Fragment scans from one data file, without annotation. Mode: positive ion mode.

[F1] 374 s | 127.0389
91.7382,"1"
109.0287,"3"
127.0393,"100"

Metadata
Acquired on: Q Exactive Orbitrap
